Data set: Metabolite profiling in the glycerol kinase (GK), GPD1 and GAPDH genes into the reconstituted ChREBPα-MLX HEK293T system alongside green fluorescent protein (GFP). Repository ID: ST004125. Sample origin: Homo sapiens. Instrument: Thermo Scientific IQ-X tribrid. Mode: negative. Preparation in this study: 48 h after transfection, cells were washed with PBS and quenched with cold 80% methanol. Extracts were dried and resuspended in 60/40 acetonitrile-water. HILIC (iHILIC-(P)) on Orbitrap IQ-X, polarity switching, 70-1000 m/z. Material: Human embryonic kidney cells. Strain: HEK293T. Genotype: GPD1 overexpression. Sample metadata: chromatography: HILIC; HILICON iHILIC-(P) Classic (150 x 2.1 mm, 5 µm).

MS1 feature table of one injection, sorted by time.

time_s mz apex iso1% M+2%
332 304.115 3.9e4 - -
332 309.112 3.2e4 - -
332 402.134 2.3e4 - -
332 313.152 1.4e4 - -
333 184.098 1.0e5 10 -
333 219.098 1.0e5 7 -
333 236.059 1.9e4 - -
333 234.098 1.5e4 - -
335 76.970 1.9e5 - -
335 153.030 1.8e5 8 -
335 411.127 1.6e5 18 -
335 265.094 1.5e5 14 5
335 237.124 1.1e5 15 -
335 180.033 1.1e5 - -
335 190.054 1.0e5 9 -
335 330.919 8.1e4 28 43
335 87.056 7.2e4 - -
335 116.017 6.1e4 - -
335 330.167 6.1e4 11 -
335 454.160 5.2e4 21 31
335 160.007 5.1e4 - -
335 201.088 5.0e4 - -
335 336.898 4.9e4 20 9
335 135.945 4.9e4 - -
335 103.040 4.4e4 - -
335 190.018 4.1e4 - -
335 128.040 3.5e4 - -
335 178.018 3.4e4 - -
335 261.041 3.0e4 - -
335 242.078 2.8e4 - -
335 311.912 2.7e4 - -
335 215.056 2.6e4 - -
335 191.020 2.4e4 - -
335 137.940 2.4e4 - -
335 327.181 2.3e4 - -
335 309.171 2.2e4 - -
335 116.050 2.2e4 - -
335 128.042 2.1e4 - -
335 155.057 2.1e4 - -
335 183.041 1.9e4 - -
335 293.176 1.7e4 - -
335 238.108 1.6e4 - -
335 344.183 1.5e4 - -
335 159.093 1.5e4 - -
335 73.029 1.5e4 - -
335 187.109 1.5e4 - -
335 146.028 1.5e4 - -
335 110.025 1.5e4 - -
335 82.030 1.4e4 - -
335 352.945 1.4e4 - -
335 110.061 1.4e4 - -
335 78.986 1.4e4 - -
335 126.020 1.4e4 - -
335 350.948 1.4e4 - -
335 170.082 1.4e4 - -
335 241.144 1.3e4 - -
335 283.030 1.3e4 - -
335 419.160 1.2e4 - -
336 418.183 2.0e5 17 -
336 110.899 1.9e5 - -
336 74.025 1.9e5 - -
336 94.925 1.7e5 - -
336 259.130 1.3e5 12 -
336 209.934 1.2e5 16 37
336 232.924 1.2e5 - -
336 312.908 1.1e5 28 48
336 246.057 1.0e5 10 34
336 78.959 9.6e4 - -
336 190.072 9.4e4 - -
336 239.059 8.9e4 10 41
336 169.098 8.7e4 10 -
336 88.040 8.0e4 - -
336 237.091 7.9e4 - -
336 198.954 7.2e4 - -
336 212.069 7.0e4 - -
336 129.067 6.9e4 - -
336 277.015 6.9e4 12 47
336 147.030 6.3e4 - -
336 85.004 5.5e4 - -
336 89.028 5.3e4 - -
336 142.087 5.0e4 - -
336 160.061 5.0e4 - -
336 102.056 4.7e4 - -
336 293.114 4.7e4 18 -
336 367.118 4.4e4 - -
336 252.941 4.1e4 - -
336 128.038 4.1e4 - -
336 199.072 4.0e4 - -
336 75.009 3.8e4 - -
336 306.076 3.8e4 - -
336 276.931 3.5e4 - -
336 258.921 3.5e4 - -
336 212.928 3.4e4 - -
336 174.947 3.4e4 - -
336 112.896 3.4e4 - -
336 89.029 3.3e4 - -
336 164.012 3.2e4 - -
336 114.020 3.2e4 - -
336 71.014 2.8e4 - -
336 154.975 2.8e4 - -
336 254.080 2.7e4 - -
336 204.064 2.5e4 - -
336 154.947 2.5e4 - -
336 342.167 2.4e4 - -
336 196.065 2.2e4 - -
336 104.035 2.0e4 - -
336 197.958 1.9e4 - -
336 89.031 1.9e4 - -
336 254.938 1.9e4 - -
336 329.922 1.9e4 - -
336 347.036 1.9e4 - -
336 100.004 1.8e4 - -
336 85.029 1.6e4 - -
336 168.066 1.6e4 - -
336 242.114 1.6e4 - -
336 181.050 1.6e4 - -
336 251.945 1.4e4 - -
336 756.298 1.4e4 - -
336 289.908 1.3e4 - -
336 228.099 1.3e4 - -
336 166.009 1.2e4 - -
338 185.022 8.7e4 - -
338 287.125 6.3e4 17 -
338 447.209 3.1e4 - -
338 180.053 3.0e4 - -
338 671.325 3.0e4 42 -
338 329.081 2.4e4 - -
338 234.931 2.4e4 - -
338 176.056 2.1e4 - -
338 163.840 1.9e4 - -
338 329.146 1.8e4 - -
338 99.045 1.7e4 - -
338 301.140 1.7e4 - -
339 141.067 5.5e4 - -
339 283.105 4.2e4 - -
339 275.104 2.2e4 - -
339 165.837 2.2e4 - -
339 187.019 1.7e4 - -
339 343.162 1.6e4 - -
341 244.094 1.1e5 10 -
341 188.093 9.8e4 11 -
341 233.078 9.6e4 11 -
341 158.082 6.0e4 - -
341 221.093 3.6e4 - -
341 314.101 3.1e4 - -
341 143.046 2.9e4 - -
341 330.096 1.5e4 - -
342 283.068 6.0e4 11 -
342 319.045 1.9e4 - -
344 137.035 2.2e4 - -
344 211.109 2.1e4 - -
344 363.141 1.3e4 - -
345 132.946 5.4e4 - -
345 128.892 1.8e4 - -
347 109.041 2.4e4 - -
347 142.973 1.7e4 - -
348 237.024 1.2e5 4 -
348 236.028 3.1e4 - -
348 219.014 1.8e4 - -
348 72.943 1.5e4 - -
348 189.041 1.4e4 - -
350 215.067 1.3e5 8 -
350 130.889 1.9e4 - -
352 151.061 1.0e5 6 -
352 140.976 2.2e4 - -
352 70.946 1.9e4 - -
352 87.973 1.4e4 - -
352 126.056 1.3e4 - -
353 311.115 1.7e5 12 -
353 254.038 1.5e5 9 18
353 432.162 5.3e4 19 -
353 415.089 4.4e4 - -
353 310.119 3.8e4 - -
353 414.093 2.0e4 - -
353 202.119 2.0e4 - -
353 295.097 1.9e4 - -
353 193.017 1.5e4 - -
355 226.083 1.1e5 - -
355 171.066 6.5e4 - -
355 332.016 5.6e4 - -
355 228.010 5.1e4 - -
355 177.057 4.7e4 - -
355 171.041 3.3e4 - -
355 152.048 3.1e4 - -
355 252.087 2.8e4 - -
355 352.088 2.4e4 - -
355 388.172 2.3e4 - -
355 493.066 2.3e4 23 -
355 187.045 2.2e4 - -
355 230.007 2.2e4 - -
355 255.110 2.1e4 - -
355 187.019 1.9e4 - -
355 364.151 1.5e4 - -
355 127.076 1.4e4 - -
356 292.104 1.1e5 - -
356 165.019 7.0e4 - -
356 217.083 6.0e4 - -
356 185.022 5.4e4 - -
356 259.059 3.6e4 - -
356 276.126 3.1e4 - -
356 296.007 3.0e4 - -
356 265.015 2.0e4 - -
356 340.998 1.9e4 - -
356 192.038 1.8e4 - -
356 162.023 1.6e4 - -
356 410.989 1.6e4 - -
356 215.092 1.6e4 - -
356 315.001 1.4e4 - -
358 288.909 8.5e4 - -
358 216.099 7.3e4 - -
358 316.151 3.1e4 - -
358 373.984 2.4e4 - -
358 214.049 2.0e4 - -
358 346.878 1.5e4 - -
358 261.055 1.3e4 - -
358 252.000 1.3e4 - -
358 724.325 1.3e4 - -
359 286.912 2.0e5 - -
359 116.075 6.1e4 - -
359 268.901 6.1e4 - -
359 187.061 5.1e4 - -
359 450.173 4.3e4 - -
359 378.097 4.3e4 - -
359 404.167 4.1e4 19 -
359 336.898 4.0e4 - -
359 116.076 3.6e4 - -
359 287.911 3.1e4 - -
359 143.071 3.0e4 - -
359 270.898 2.6e4 - -
359 330.167 2.4e4 - -
359 259.075 2.3e4 - -
359 356.146 2.2e4 - -
359 217.108 2.2e4 - -
359 333.999 2.0e4 - -
359 263.055 1.9e4 - -
359 233.924 1.9e4 - -
359 440.144 1.8e4 - -
359 413.204 1.8e4 - -
359 364.889 1.7e4 - -
359 256.022 1.5e4 - -
359 298.022 1.5e4 - -
359 230.973 1.5e4 - -
359 234.921 1.4e4 - -
359 310.902 1.2e4 - -
361 175.072 2.2e5 6 -
361 277.086 3.3e4 - -
361 548.203 2.4e4 - -
361 220.082 1.8e4 - -
361 228.088 1.8e4 - -
361 329.146 1.7e4 - -
361 224.093 1.7e4 - -
361 254.103 1.6e4 - -
362 293.114 9.3e4 12 -
362 361.007 4.6e4 - -
362 315.131 4.4e4 - -
362 319.097 4.2e4 - -
362 201.124 3.0e4 - -
362 216.010 2.3e4 - -
362 265.093 1.3e4 - -
364 502.215 6.3e4 19 -
364 238.039 4.6e4 - -
364 303.120 3.3e4 29 -
364 249.055 2.4e4 - -
364 362.103 2.0e4 - -
364 331.984 1.7e4 - -
364 349.125 1.7e4 - -
364 299.136 1.4e4 - -
365 260.089 7.1e4 - -
365 78.986 5.3e4 - -
365 232.082 4.7e4 - -
365 272.036 4.1e4 - -
365 110.061 2.3e4 - -
365 162.041 2.2e4 - -
365 219.087 1.3e4 - -
367 71.014 1.8e5 - -
367 206.067 1.5e5 - -
367 81.046 1.3e5 - -
367 125.036 1.3e5 - -
367 126.031 1.2e5 - -
367 279.099 6.5e4 - -
367 305.081 5.3e4 - -
367 155.071 4.0e4 - -
367 246.080 3.5e4 - -
367 327.181 2.8e4 - -
367 229.108 2.6e4 - -
367 132.954 2.4e4 - -
367 201.077 2.3e4 - -
367 290.070 2.2e4 - -
367 162.839 2.1e4 - -
367 274.033 2.0e4 - -
367 80.965 1.7e4 - -
367 212.093 1.7e4 - -
367 197.808 1.7e4 - -
367 160.842 1.6e4 - -
368 293.010 2.2e5 - -
368 218.103 1.5e5 - -
368 302.105 1.3e5 20 -
368 136.892 1.2e5 - -
368 237.124 1.0e5 19 -
368 338.082 1.0e5 - -
368 169.834 9.2e4 - -
368 147.030 9.1e4 - -
368 295.007 9.1e4 - -
368 76.970 8.2e4 - -
368 215.055 7.6e4 - -
368 227.103 7.2e4 - -
368 167.837 6.9e4 - -
368 274.999 6.8e4 - -
368 265.148 6.0e4 - -
368 292.072 5.5e4 - -
368 239.023 5.3e4 - -
368 130.957 5.1e4 - -
368 171.831 5.0e4 - -
368 221.012 4.2e4 - -
368 340.079 3.9e4 - -
368 301.109 3.9e4 - -
368 158.046 3.8e4 - -
368 273.098 3.7e4 - -
368 231.087 3.4e4 - -
368 297.004 3.4e4 - -
368 256.989 3.2e4 - -
368 86.025 3.2e4 - -
368 148.991 2.9e4 - -
368 276.996 2.9e4 - -
368 289.086 2.7e4 - -
368 199.061 2.7e4 - -
368 309.170 2.6e4 - -
368 337.085 2.6e4 - -
368 171.066 2.5e4 - -
368 417.179 2.4e4 - -
368 140.072 2.0e4 - -
368 185.082 1.8e4 - -
368 139.051 1.8e4 - -
368 138.860 1.6e4 - -
368 113.734 1.5e4 - -
368 114.379 1.5e4 - -
368 127.040 1.4e4 - -
368 163.061 1.3e4 - -
368 112.004 1.3e4 - -
368 149.994 1.3e4 - -
368 111.009 1.2e4 - -
370 242.078 1.9e5 - -
370 92.928 1.6e5 - -
370 232.065 1.4e5 - -
370 89.023 1.1e5 - -
370 248.973 8.3e4 - -
370 276.109 5.5e4 - -
370 89.029 5.3e4 - -
370 135.895 4.7e4 - -
370 155.091 4.0e4 - -
370 282.084 3.6e4 - -
370 318.061 3.4e4 - -
370 229.071 2.4e4 - -
370 131.071 2.4e4 - -
370 445.083 2.2e4 - -
370 188.075 2.2e4 - -
370 259.082 2.0e4 - -
370 209.976 2.0e4 - -
370 257.103 1.7e4 - -
370 103.015 1.5e4 - -
370 82.030 1.3e4 - -
371 103.999 2.0e5 - -
371 245.114 1.8e5 9 11
371 136.863 8.3e4 - -
371 277.073 7.5e4 - -
371 98.974 5.2e4 - -
371 112.040 4.3e4 - -
371 397.116 4.3e4 - -
371 191.020 3.6e4 - -
371 103.040 3.5e4 - -
371 189.077 3.4e4 - -
371 170.997 3.2e4 - -
371 179.046 3.0e4 - -
371 72.993 3.0e4 - -
371 433.193 2.9e4 - -
371 156.066 2.7e4 - -
371 572.257 2.2e4 - -
371 96.009 2.2e4 - -
371 247.082 2.2e4 - -
371 170.833 2.0e4 - -
371 138.020 1.9e4 - -
371 95.980 1.8e4 - -
371 128.010 1.7e4 - -
371 328.151 1.7e4 - -
371 127.076 1.6e4 - -
371 505.215 1.6e4 - -
371 126.020 1.5e4 - -
371 175.061 1.4e4 - -
371 202.108 1.3e4 - -
371 117.039 1.2e4 - -
373 290.099 1.1e5 - -
373 75.009 9.5e4 - -
373 337.095 9.2e4 - -
373 217.017 8.2e4 - -
373 88.040 7.6e4 - -
373 273.109 7.1e4 - -
373 217.020 6.1e4 - -
373 127.015 6.0e4 - -
373 125.024 5.8e4 - -
373 100.040 5.0e4 - -
